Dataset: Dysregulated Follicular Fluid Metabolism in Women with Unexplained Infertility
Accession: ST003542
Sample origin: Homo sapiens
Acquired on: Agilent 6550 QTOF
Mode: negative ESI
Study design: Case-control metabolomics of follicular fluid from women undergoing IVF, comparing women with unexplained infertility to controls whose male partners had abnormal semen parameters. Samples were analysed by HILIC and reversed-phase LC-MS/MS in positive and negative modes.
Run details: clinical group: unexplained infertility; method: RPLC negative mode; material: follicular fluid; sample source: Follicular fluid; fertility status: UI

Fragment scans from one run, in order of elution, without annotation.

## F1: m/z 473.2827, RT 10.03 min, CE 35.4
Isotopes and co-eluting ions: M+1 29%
M/Z            norm. int. (%)
-----------------------------
171.102        1
187.015        1
189.129        3
205.158        21
206.161        3
241.998        2
267.119        2
279.232        4
280.983        1
320.986        1
413.012        1
441.389        2
455.357        2
456.358        2
457.253        8
457.367        1
458.252        5
473.282        100

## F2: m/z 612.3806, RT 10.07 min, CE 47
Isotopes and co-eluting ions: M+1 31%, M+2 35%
M/Z            norm. int. (%)
-----------------------------
152.979        2
152.995        4
163.069        1
168.039        4
214.998        1
224.067        12
242.078        3
262.992        2
271.002        1
281.243        1
292.007        1
296.990        2
331.995        1
337.251        4
337.312        100
338.315        20
339.319        3
388.982        1

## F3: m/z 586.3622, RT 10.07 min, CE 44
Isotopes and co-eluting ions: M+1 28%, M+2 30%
M/Z            norm. int. (%)
-----------------------------
152.995        5
168.043        9
224.068        14
242.082        5
255.234        2
262.974        3
272.978        2
277.210        2
287.974        3
309.230        3
309.281        15
310.285        4
311.294        100
312.252        2
312.297        26
312.988        2
313.301        3
375.324        2

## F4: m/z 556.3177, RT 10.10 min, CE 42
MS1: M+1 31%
M/Z            norm. int. (%)
-----------------------------
152.995        3
168.042        5
224.069        9
242.080        1
279.233        2
281.248        8
282.250        2
283.264        100
284.268        15

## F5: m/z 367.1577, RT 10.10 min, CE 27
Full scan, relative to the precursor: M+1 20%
M/Z            norm. int. (%)
-----------------------------
128.996        13
147.022        6
166.984        8
185.148        6
192.989        8
198.997        6
223.001        7
227.037        6
268.972        9
282.980        10
288.987        7
290.984        6
300.988        7
302.988        10
308.999        7
328.982        11
342.740        6
367.157        100

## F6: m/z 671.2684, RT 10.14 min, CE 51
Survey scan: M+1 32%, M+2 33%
M/Z            norm. int. (%)
-----------------------------
129.056        49
135.005        89
205.162        71
227.012        64
230.979        73
235.988        86
283.051        100
314.999        44
326.989        39
364.017        53
367.162        94
388.971        51
411.010        93
426.977        54
457.974        62
473.256        79
473.272        42
635.289        38

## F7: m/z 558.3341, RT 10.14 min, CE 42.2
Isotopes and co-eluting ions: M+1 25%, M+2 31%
M/Z            norm. int. (%)
-----------------------------
152.993        5
168.040        3
169.049        1
224.069        12
225.184        1
242.079        1
281.245        4
282.250        1
283.264        100
284.266        21
285.271        3
305.195        1
337.312        1
433.337        1
506.826        2
541.387        1

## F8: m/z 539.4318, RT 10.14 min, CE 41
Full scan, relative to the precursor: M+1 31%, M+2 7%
M/Z            norm. int. (%)
-----------------------------
141.127        9
168.041        9
201.115        11
223.166        10
224.068        7
255.232        21
279.233        16
297.240        23
298.247        13
313.238        11
315.219        21
315.253        100
316.209        7
316.256        24
495.431        8
521.424        18
522.421        13
539.425        9

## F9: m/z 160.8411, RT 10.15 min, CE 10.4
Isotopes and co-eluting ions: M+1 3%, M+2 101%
M/Z            norm. int. (%)
-----------------------------
140.989        19
142.989        18
160.840        100

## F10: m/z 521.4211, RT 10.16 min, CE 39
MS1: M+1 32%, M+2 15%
M/Z            norm. int. (%)
-----------------------------
109.066        56
162.840        45
163.113        47
168.038        51
225.221        45
237.223        68
297.280        100
298.282        46
335.296        52
347.334        99
377.300        55
391.322        51
403.318        78
459.417        86
503.408        92
504.413        86
505.426        85
521.421        95

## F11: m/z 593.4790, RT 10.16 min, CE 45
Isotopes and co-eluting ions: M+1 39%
M/Z            norm. int. (%)
-----------------------------
168.045        62
171.100        58
277.214        46
279.236        52
281.250        38
295.229        39
297.240        63
311.290        46
313.234        40
315.251        89
316.256        40
371.333        35
546.392        37
557.459        54
575.465        99
576.470        52
577.481        45
593.477        100

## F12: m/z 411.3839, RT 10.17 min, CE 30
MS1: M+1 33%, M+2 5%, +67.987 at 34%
M/Z            norm. int. (%)
-----------------------------
113.003        3
120.986        3
140.993        3
146.045        3
151.014        4
171.101        5
228.014        4
256.984        4
264.988        8
297.244        3
298.976        6
310.008        4
331.000        4
354.003        4
354.975        5
372.987        3
393.374        7
411.384        100

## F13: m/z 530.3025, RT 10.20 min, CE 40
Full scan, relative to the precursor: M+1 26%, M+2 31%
M/Z            norm. int. (%)
-----------------------------
116.992        2
139.114        2
152.989        2
168.041        1
169.150        2
194.052        2
195.168        2
215.164        2
224.067        11
225.075        2
239.163        2
242.081        3
252.987        1
255.232        100
256.235        20
257.241        2
346.975        1
473.283        2

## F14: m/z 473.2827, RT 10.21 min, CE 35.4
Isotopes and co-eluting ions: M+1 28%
M/Z            norm. int. (%)
-----------------------------
109.063        2
164.833        1
181.157        1
185.114        2
205.128        1
205.159        12
267.004        1
267.089        1
281.238        1
304.958        1
332.294        1
385.969        1
431.390        2
454.955        1
457.253        8
457.372        3
458.250        2
473.282        100

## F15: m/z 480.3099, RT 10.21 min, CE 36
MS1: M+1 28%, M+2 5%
M/Z            norm. int. (%)
-----------------------------
152.996        3
155.104        3
168.040        8
172.979        3
185.156        5
224.069        6
237.223        3
242.071        5
255.233        100
256.236        22
318.979        3
334.978        2
339.205        2
357.015        2
366.999        2
371.019        2
382.284        2
434.984        2

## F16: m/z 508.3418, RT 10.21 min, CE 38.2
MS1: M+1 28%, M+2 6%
M/Z            norm. int. (%)
-----------------------------
148.038        3
157.082        4
168.042        5
182.984        3
205.156        4
206.977        4
224.068        5
242.070        3
242.086        4
261.010        3
271.227        9
275.989        3
281.249        3
283.263        100
284.265        25
420.989        3
431.389        4
444.990        3

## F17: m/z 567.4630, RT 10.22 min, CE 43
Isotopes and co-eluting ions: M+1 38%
M/Z            norm. int. (%)
-----------------------------
141.126        21
168.038        22
171.100        26
225.220        35
251.200        47
271.225        43
279.232        31
283.261        74
297.238        34
313.237        29
315.252        100
316.256        23
523.468        20
531.445        20
533.450        21
549.449        23
551.464        18
567.456        22

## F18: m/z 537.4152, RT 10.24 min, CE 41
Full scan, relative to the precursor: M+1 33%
M/Z            norm. int. (%)
-----------------------------
115.038        7
141.128        14
152.995        13
179.176        9
224.067        8
243.192        10
255.232        35
271.226        7
279.231        13
297.243        45
312.298        15
313.235        16
315.252        100
316.256        15
503.409        12
521.420        29
522.423        17
537.417        8

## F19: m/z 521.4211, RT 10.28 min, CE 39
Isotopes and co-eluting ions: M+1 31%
M/Z            norm. int. (%)
-----------------------------
183.176        57
197.167        49
225.216        52
237.216        45
249.181        61
250.163        48
253.219        53
263.240        43
267.191        42
271.230        96
289.295        49
347.334        67
360.333        72
391.322        84
403.316        69
461.420        42
503.391        88
503.411        100

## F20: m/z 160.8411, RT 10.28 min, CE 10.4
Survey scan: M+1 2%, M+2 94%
M/Z            norm. int. (%)
-----------------------------
142.993        33
160.842        100

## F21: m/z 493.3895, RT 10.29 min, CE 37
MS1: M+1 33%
M/Z            norm. int. (%)
-----------------------------
169.156        19
183.173        14
197.150        24
197.193        15
210.195        12
215.166        16
223.173        12
225.221        100
226.225        23
239.159        17
269.210        13
271.229        97
279.232        25
297.240        33
298.247        14
433.405        11
449.397        11
475.372        13

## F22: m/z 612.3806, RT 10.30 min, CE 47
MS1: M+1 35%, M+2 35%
M/Z            norm. int. (%)
-----------------------------
139.110        3
141.109        4
152.994        7
165.089        3
168.044        8
222.081        4
224.066        8
242.083        5
287.981        3
297.247        6
310.993        4
314.992        3
337.311        100
338.315        39
339.317        6
364.985        8
419.375        3
577.473        5

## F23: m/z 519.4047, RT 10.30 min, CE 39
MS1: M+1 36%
M/Z            norm. int. (%)
-----------------------------
113.098        23
125.095        26
140.010        27
223.168        28
225.218        29
249.184        45
251.238        100
252.240        25
267.195        45
271.226        94
297.241        52
347.333        52
359.332        28
377.344        38
403.317        26
459.414        41
501.390        27
503.405        40

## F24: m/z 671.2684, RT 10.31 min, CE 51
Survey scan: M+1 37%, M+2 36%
M/Z            norm. int. (%)
-----------------------------
121.990        35
131.012        44
193.082        40
222.081        39
252.997        41
266.981        38
278.982        72
308.996        45
337.154        36
340.985        48
366.963        39
376.945        46
450.963        39
514.974        41
615.457        61
635.290        100
636.299        63
638.517        38

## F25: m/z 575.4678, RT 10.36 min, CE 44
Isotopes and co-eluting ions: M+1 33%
M/Z            norm. int. (%)
-----------------------------
111.080        29
171.101        63
181.122        39
279.230        100
297.242        63
302.791        30
303.234        87
403.354        58
405.369        32
417.378        28
420.397        26
431.388        41
513.461        26
557.453        70
558.462        73
559.469        60
560.476        44
575.471        62

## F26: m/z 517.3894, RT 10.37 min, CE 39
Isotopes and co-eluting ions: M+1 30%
M/Z            norm. int. (%)
-----------------------------
113.096        16
171.105        12
195.176        17
196.039        13
239.161        24
249.182        15
249.221        19
251.237        93
252.241        23
267.194        13
271.221        19
279.230        19
295.226        56
296.230        13
297.242        100
298.246        27
459.418        12
501.393        12

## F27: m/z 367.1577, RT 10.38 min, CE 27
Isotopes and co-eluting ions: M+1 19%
M/Z            norm. int. (%)
-----------------------------
104.996        10
170.988        9
189.983        7
191.054        7
228.946        7
228.992        9
244.987        7
266.988        7
272.996        7
278.984        10
278.998        10
282.248        8
290.981        10
326.984        8
340.982        7
347.001        7
351.040        7
367.158        100

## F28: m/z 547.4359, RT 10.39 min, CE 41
M/Z            norm. int. (%)
-----------------------------
113.096        55
162.838        44
251.201        45
253.217        48
271.226        100
277.214        82
295.226        61
297.242        51
364.981        48
375.360        59
387.360        63
431.355        56
433.367        79
487.452        97
505.465        53
531.441        95
532.441        50
533.452        55

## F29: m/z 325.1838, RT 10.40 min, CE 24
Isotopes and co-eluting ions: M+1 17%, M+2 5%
M/Z            norm. int. (%)
-----------------------------
107.051        5
119.045        7
148.993        7
149.095        16
169.997        5
183.010        68
184.018        10
185.005        6
185.019        6
194.988        7
240.988        9
258.974        6
261.206        5
278.963        5
278.987        5
286.990        7
306.999        7
325.184        100

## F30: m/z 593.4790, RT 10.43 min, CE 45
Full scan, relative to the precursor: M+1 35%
M/Z            norm. int. (%)
-----------------------------
141.127        12
171.102        22
201.113        14
251.235        19
277.212        16
279.232        87
280.235        20
281.248        46
295.227        20
297.242        100
298.246        25
313.239        34
315.253        99
316.256        24
559.469        16
575.469        11
577.482        30
578.484        14
